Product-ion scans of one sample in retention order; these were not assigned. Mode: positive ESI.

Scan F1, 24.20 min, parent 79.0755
63.9979/100 62.9901/4 62.0187/9 61.0109/34

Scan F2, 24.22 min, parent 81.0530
81.0530/100 79.0544/3 65.9938/44 64.9859/2 64.0145/3 63.0067/15

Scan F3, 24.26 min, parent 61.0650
61.0844/44 61.0651/100 61.0399/5 61.0109/11

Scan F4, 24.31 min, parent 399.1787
399.1795/100 370.7657/1 319.2223/1 296.2949/4 227.8513/1 197.7759/1 167.0665/1 161.0294/1 142.9389/15 142.8804/1 142.8217/1

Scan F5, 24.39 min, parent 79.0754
63.9979/100 62.9901/4 62.0187/9 61.0108/35

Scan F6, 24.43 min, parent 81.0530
81.0530/100 79.0544/2 65.9937/53 64.9859/2 64.0145/4 63.0067/17

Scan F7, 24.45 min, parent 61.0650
61.0844/30 61.0651/100 61.0399/5 61.0109/11

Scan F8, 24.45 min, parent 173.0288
173.0292/24 159.0134/100 156.9979/5 144.9978/9 130.9820/10 116.9665/4

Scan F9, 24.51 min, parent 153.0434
136.9745/7 134.9588/11 125.0391/6 124.9745/6 122.9588/15 120.9796/48 118.9639/22 116.9482/8 107.0373/5 106.9639/100 104.9483/69 93.0217/5 91.9405/3 88.9529/5

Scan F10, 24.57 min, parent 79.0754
63.9979/100 62.9901/4 62.0187/9 61.0109/35

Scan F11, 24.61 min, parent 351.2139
351.2138/35 337.2050/5 289.7022/3 232.9281/3 161.8928/2 143.0317/100 135.1171/2 100.9371/3 95.0859/4 90.9768/60 79.8992/3 66.9176/2

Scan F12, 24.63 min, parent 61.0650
61.0844/21 61.0650/100 61.0399/5 61.0109/12

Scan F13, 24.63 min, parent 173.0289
173.0292/27 159.0134/100 156.9977/5 144.9977/10 130.9821/11 116.9663/6

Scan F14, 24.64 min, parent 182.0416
164.0428/4 150.0271/7 149.0123/3 136.0001/4 134.9967/9 121.9839/2 120.9811/5 117.9896/6 116.9862/8 103.9739/4 102.9703/14 100.1123/3 85.9632/34 84.9599/100

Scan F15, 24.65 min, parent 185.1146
185.1152/65 139.0424/7 138.9897/9 130.0654/3 129.0187/5 124.9742/6 120.9791/13 106.9635/14 106.0620/3 104.8600/4 91.1000/3 88.9527/100

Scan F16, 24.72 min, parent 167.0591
152.9517/12 139.0274/4 134.9968/4 121.0171/18 116.9861/6 107.0017/13 103.0068/8 102.9705/5 102.9149/4 88.9911/46 84.9598/46 74.9754/5 70.9806/100 56.9651/90

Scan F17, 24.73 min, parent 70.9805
70.9806/51 66.6292/4 64.7908/4 58.5279/4 56.9651/100

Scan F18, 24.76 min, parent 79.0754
63.9979/100 62.9901/3 62.0187/9 61.0109/34

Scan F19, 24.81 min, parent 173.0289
173.0292/28 159.0135/100 156.9978/6 144.9978/10 130.9821/10 116.9664/5 76.9281/3

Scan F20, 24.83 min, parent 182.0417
150.0271/3 150.0161/2 136.0000/6 134.9968/7 120.9813/3 117.9896/4 116.9861/11 103.9739/5 102.9705/13 85.9632/32 84.9599/100

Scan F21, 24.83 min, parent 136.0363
99.0756/3 71.9521/100

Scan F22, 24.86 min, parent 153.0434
139.0548/4 139.0422/4 134.9589/9 125.0391/25 122.9589/8 120.9796/34 118.9640/18 116.9483/7 106.9639/100 104.9483/73 88.9912/8 88.9528/67 70.9806/27 56.9651/20

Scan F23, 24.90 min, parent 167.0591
152.9518/6 139.0275/3 134.9967/4 121.0172/15 116.9861/8 107.0018/11 103.0068/8 102.9705/7 102.9149/2 88.9912/42 84.9599/64 74.9755/3 70.9806/100 56.9651/80

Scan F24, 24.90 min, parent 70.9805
70.9805/64 68.1202/5 58.6483/5 56.9651/100

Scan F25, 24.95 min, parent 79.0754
63.9979/100 62.9901/4 62.0187/8 61.0109/33

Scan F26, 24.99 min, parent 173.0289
173.0291/27 159.0134/100 156.9977/6 144.9977/11 130.9820/10 116.9663/5 76.9281/3

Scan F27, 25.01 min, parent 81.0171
81.0172/100 65.9937/62 64.9859/2 64.0145/5 63.0066/22

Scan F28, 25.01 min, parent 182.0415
164.0428/3 150.0270/5 136.0002/5 134.9966/7 120.9811/3 117.9895/8 116.9861/10 104.9635/2 103.9740/6 102.9704/15 90.9479/3 85.9632/35 84.9598/100

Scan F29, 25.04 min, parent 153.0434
139.0548/6 134.9589/10 125.0391/42 122.9588/8 120.9796/42 118.9640/19 116.9483/8 111.0235/5 106.9639/100 104.9483/73 88.9912/13 88.9528/52 70.9806/40 56.9651/31

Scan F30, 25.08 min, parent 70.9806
70.9806/67 69.4793/5 67.6545/5 65.5044/5 65.0162/5 56.9651/100

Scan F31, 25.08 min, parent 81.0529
81.0529/100 65.9937/94 64.9859/3 64.0145/8 63.0066/33

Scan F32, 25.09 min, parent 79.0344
63.9979/100 62.9901/3 62.0187/9 61.0109/34

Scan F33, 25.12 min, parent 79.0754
63.9979/100 62.9901/4 62.0187/8 61.0108/34

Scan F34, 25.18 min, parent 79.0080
63.9979/100 62.9901/4 62.0187/9 61.0108/34

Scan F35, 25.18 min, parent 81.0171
81.0172/100 65.9937/60 64.9859/2 64.0145/5 63.0066/22

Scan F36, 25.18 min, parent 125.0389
125.0391/86 122.9571/15 111.0235/100 110.9570/48 108.9413/69 98.9568/5 97.9492/6 97.0078/19 96.9413/6 95.9335/7 93.0128/9 92.9004/11 79.9385/8 62.9359/13

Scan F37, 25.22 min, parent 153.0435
134.9588/10 125.0391/54 122.9588/12 120.9795/43 118.9639/21 111.0234/7 106.9638/100 104.9635/16 104.9483/68 88.9911/14 88.9528/39 84.9598/7 70.9806/31 56.9651/37

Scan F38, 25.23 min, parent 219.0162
219.0168/13 205.0012/3 173.0291/25 159.0134/100 144.9977/26 130.9821/7 116.9663/3 61.0109/2

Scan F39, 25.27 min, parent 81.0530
81.0528/99 65.9937/100 64.9859/4 64.0145/9 63.0066/37

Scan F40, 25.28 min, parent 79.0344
63.9979/100 62.9901/3 62.0187/9 61.0109/34

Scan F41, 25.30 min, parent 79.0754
63.9979/100 62.9901/4 62.0187/8 61.0109/35

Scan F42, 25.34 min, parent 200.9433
200.9437/33 187.0198/3 186.9281/100 173.0289/3 171.9044/6 168.9174/41 159.0133/11 144.9977/2

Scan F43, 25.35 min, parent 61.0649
61.0843/15 61.0650/100 61.0399/13 61.0109/35

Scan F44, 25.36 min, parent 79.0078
63.9979/100 62.9901/4 62.0186/8 61.0108/33

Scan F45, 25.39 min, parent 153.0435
134.9589/10 125.0390/29 122.9740/9 122.9588/14 120.9795/44 118.9639/19 106.9638/100 104.9635/23 104.9483/63 88.9911/11 88.9528/25 84.9598/18 70.9806/19 56.9651/26

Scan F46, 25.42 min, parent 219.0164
219.0167/13 205.0012/3 176.9697/2 173.0291/21 159.0134/100 144.9977/29 130.9821/7 116.9663/3 61.0109/2

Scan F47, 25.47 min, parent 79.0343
63.9979/100 62.9901/4 62.0187/8 61.0108/35

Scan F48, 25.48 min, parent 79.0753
63.9979/100 62.9901/4 62.0187/8 61.0108/34

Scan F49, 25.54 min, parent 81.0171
81.0172/100 65.9937/61 64.9859/2 64.0145/5 63.0066/22

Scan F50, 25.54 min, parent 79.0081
63.9979/100 62.9901/3 62.0186/8 61.0108/33

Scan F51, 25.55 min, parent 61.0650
61.0844/16 61.0650/100 61.0399/31 61.0109/95

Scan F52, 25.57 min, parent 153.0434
134.9589/11 125.0391/25 122.9741/13 122.9589/15 120.9795/42 118.9640/17 111.0234/9 106.9640/100 104.9635/26 104.9483/62 88.9528/24 84.9599/40 70.9806/13 56.9651/16

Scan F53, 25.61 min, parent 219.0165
219.0166/11 205.0011/3 173.0290/16 159.0133/100 144.9977/28 130.9820/7 116.9664/3 61.0109/2

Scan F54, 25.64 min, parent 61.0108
61.0844/16 61.0650/69 61.0399/29 61.0109/100

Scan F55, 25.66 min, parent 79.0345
63.9979/100 62.9901/4 62.0187/8 61.0108/34

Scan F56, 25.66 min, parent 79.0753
63.9979/100 62.9901/4 62.0186/8 61.0108/34

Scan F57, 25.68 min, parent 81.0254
65.9937/100 64.9859/3 64.0145/8 63.0066/36

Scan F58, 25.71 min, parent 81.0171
81.0172/100 65.9937/60 64.9859/2 64.0145/5 63.0066/22

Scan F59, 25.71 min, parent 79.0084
63.9979/100 62.9901/4 62.0187/9 61.0108/34

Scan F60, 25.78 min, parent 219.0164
219.0168/11 205.0011/3 173.0291/15 159.0134/100 144.9977/29 130.9821/7 116.9664/3 61.0109/2

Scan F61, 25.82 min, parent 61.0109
61.0844/16 61.0650/54 61.0399/30 61.0109/100

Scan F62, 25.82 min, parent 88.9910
72.9372/3 72.0446/100 71.0686/4 56.9651/7 56.9425/3

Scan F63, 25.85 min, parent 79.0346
63.9979/100 62.9901/3 62.0187/8 61.0109/34

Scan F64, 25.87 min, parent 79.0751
63.9979/100 62.9901/4 62.0187/8 61.0109/33

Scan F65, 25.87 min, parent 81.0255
65.9937/100 64.9859/4 64.0145/9 63.0067/36

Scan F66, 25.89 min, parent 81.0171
81.0172/100 65.9937/60 64.9859/2 64.0145/5 63.0066/21

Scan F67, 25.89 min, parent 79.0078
63.9979/100 62.9901/3 62.0187/8 61.0109/34

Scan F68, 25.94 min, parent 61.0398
61.0843/13 61.0650/28 61.0399/25 61.0109/100

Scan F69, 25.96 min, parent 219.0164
219.0167/11 205.0011/3 176.9698/2 173.0291/12 159.0134/100 144.9977/29 130.9820/8 116.9664/3 61.0109/2

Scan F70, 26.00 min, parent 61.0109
61.0844/15 61.0650/35 61.0399/29 61.0109/100

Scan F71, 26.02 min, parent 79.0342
63.9979/100 62.9901/3 62.0187/8 61.0109/34

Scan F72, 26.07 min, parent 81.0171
81.0172/100 79.0544/1 65.9937/61 64.9859/2 64.0145/5 63.0067/21

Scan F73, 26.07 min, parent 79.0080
63.9979/100 62.9901/4 62.0187/8 61.0109/34

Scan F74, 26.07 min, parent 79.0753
63.9979/100 62.9901/4 62.0187/8 61.0109/35

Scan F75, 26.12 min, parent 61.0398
61.0844/17 61.0650/24 61.0399/28 61.0109/100

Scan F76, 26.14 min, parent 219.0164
219.0168/11 205.0012/3 176.9698/2 173.0291/10 159.0134/100 144.9977/28 141.0008/2 130.9821/7 116.9664/3 61.0110/2

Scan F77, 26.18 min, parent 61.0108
61.0844/19 61.0651/25 61.0399/35 61.0109/100

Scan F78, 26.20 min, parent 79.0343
63.9979/100 62.9901/3 62.0187/8 61.0109/35

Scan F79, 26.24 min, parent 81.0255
79.0543/3 65.9937/100 64.9859/4 64.0145/9 63.0066/36

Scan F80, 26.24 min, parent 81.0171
81.0172/100 79.0543/1 65.9937/59 64.9859/2 64.0145/5 63.0067/21

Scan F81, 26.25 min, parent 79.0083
63.9979/100 62.9901/3 62.0187/9 61.0109/35

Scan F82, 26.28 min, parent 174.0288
174.0289/6 160.0142/100 159.9853/5 159.0135/12 157.9971/4 145.9972/6 144.9978/2 132.0810/3 131.9818/6 131.9536/3 130.9821/6 117.9663/4 116.9664/7

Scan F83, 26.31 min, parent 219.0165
219.0168/11 205.0013/3 173.0291/9 159.0134/100 144.9978/28 141.0008/3 130.9821/7 116.9664/2 61.0109/2

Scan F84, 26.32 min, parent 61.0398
61.0844/21 61.0650/27 61.0399/37 61.0109/100

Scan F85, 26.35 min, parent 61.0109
61.0844/21 61.0650/28 61.0399/43 61.0109/100

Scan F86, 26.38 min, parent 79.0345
63.9979/100 62.9901/4 62.0187/8 61.0109/34

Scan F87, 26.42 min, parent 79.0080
63.9979/100 62.9901/4 62.0187/8 61.0109/34

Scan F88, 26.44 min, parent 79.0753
63.9979/100 62.9901/4 62.0187/8 61.0108/34

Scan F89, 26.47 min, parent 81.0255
79.0543/3 65.9937/100 64.9859/4 64.0145/8 63.0066/36

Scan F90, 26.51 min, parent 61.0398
61.0843/21 61.0650/30 61.0399/53 61.0109/100

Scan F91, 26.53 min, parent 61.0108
61.0844/20 61.0650/25 61.0399/50 61.0109/100

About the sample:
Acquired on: Q Exactive HF
Preparation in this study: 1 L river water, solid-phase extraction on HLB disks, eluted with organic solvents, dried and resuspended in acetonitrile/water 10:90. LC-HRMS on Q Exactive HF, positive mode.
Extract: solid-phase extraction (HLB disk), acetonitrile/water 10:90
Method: LC-HRMS Q Exactive HF, positive mode
Setting: river, Luxembourg monitoring
Material: river surface water
Title: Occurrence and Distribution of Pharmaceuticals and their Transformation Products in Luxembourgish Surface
